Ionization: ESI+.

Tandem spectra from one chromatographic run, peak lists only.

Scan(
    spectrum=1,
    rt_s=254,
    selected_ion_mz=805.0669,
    productMz=[609.4201,608.9235,608.4161,449.2531,434.3046,433.2932,431.2488,417.2776,416.2834,415.2824,414.2684,413.2656,411.2074,409.1544,358.2781,357.2823,207.1359,163.1534],
    RelativeIntensity=[6,11,14,10,3,15,14,6,20,100,3,21,3,4,10,17,4,4]
)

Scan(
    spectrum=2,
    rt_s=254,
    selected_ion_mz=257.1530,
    productMz=[255.1435,248.1472,247.1617,246.1471,245.8569,245.1106,243.1423,238.1590,237.1424,235.1408,234.1382,233.1282,227.0536,226.1348,225.1335,224.1309,195.0154,177.0853,151.0689,147.1189,109.1004,83.0806],
    RelativeIntensity=[6,10,9,33,6,7,9,8,23,8,100,31,6,10,68,8,12,8,7,7,14,6]
)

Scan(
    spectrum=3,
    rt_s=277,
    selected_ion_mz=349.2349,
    productMz=[349.2330,347.2151,331.1890,329.2454,329.1711,325.0248,314.1947,310.6824,308.2538,301.1870,292.1674,291.1250,289.2090,277.1837,263.9383,251.0236,247.0912,177.0914,168.9789,162.1411,121.1015,98.9780],
    RelativeIntensity=[100,6,6,6,5,7,8,6,8,5,7,5,11,7,5,6,6,5,7,7,7,5]
)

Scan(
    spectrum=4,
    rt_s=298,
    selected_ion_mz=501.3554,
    productMz=[501.3600,498.9503,391.1770,343.1964,331.2337,307.1454,293.2538,271.0866,257.2172,237.1894,237.1053,202.8909,195.0656,147.0733,131.0193,117.0723,107.0852,99.0040],
    RelativeIntensity=[100,4,5,5,4,4,4,8,4,5,5,5,7,7,8,7,5,10]
)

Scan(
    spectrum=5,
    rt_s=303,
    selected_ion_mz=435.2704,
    productMz=[435.2709,433.2492,417.2638,347.1867,308.1584,308.1471,307.1522,295.1488,266.1481,251.1250,231.1452,224.1035,214.0424,196.0777,195.0560,183.0600,182.0575,181.0831,173.0793,139.1451,136.0813,115.0785],
    RelativeIntensity=[34,4,15,9,7,5,100,8,7,4,4,7,11,4,12,7,12,4,4,3,4,3]
)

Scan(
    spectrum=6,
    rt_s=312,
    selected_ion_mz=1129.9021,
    productMz=[754.6041,753.6004,735.5909,361.3005,360.2969,359.2959,341.2861,323.2714,277.2176,263.1998,249.1829,245.2241,235.1712,203.1790,195.1373,181.1239,177.1649,163.1470,149.1335,135.1144,121.1008],
    RelativeIntensity=[3,7,7,4,19,100,12,3,5,7,6,3,4,4,11,4,5,5,4,6,5]
)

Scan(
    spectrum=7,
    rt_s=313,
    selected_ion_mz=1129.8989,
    productMz=[754.6045,753.6061,735.5877,717.5755,360.2981,359.2968,342.2903,341.2866,324.2745,323.2710,263.2002,245.2269,231.1707,223.1682,209.1569,205.1585,203.1793,191.1762,181.1145,149.1303,135.1096,123.1089],
    RelativeIntensity=[6,11,14,6,33,100,5,18,6,13,6,6,4,7,4,4,6,5,7,6,5,4]
)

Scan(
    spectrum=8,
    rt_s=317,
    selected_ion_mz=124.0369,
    productMz=[124.0363,113.9670,97.0064],
    RelativeIntensity=[100,12,10]
)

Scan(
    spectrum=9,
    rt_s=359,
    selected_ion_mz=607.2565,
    productMz=[607.2565,548.2480,547.2322,519.2386,491.2035,475.2271,474.1999,461.1927,447.2197,446.2130,433.1961,432.2167,432.1975,431.1839,430.1871,403.1938,402.1819,401.1469,391.1870,389.1726,195.0966,123.0807],
    RelativeIntensity=[100,15,13,16,6,14,10,8,8,12,6,6,6,8,7,6,9,7,5,6,6,5]
)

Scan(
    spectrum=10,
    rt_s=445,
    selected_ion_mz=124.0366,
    productMz=[124.0379,116.9724],
    RelativeIntensity=[100,18]
)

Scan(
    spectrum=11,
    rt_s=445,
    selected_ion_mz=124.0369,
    productMz=[124.0364,95.0481],
    RelativeIntensity=[100,25]
)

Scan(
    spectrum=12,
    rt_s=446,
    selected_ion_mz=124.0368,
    productMz=[124.0860,124.0424,123.0816],
    RelativeIntensity=[100,20,6]
)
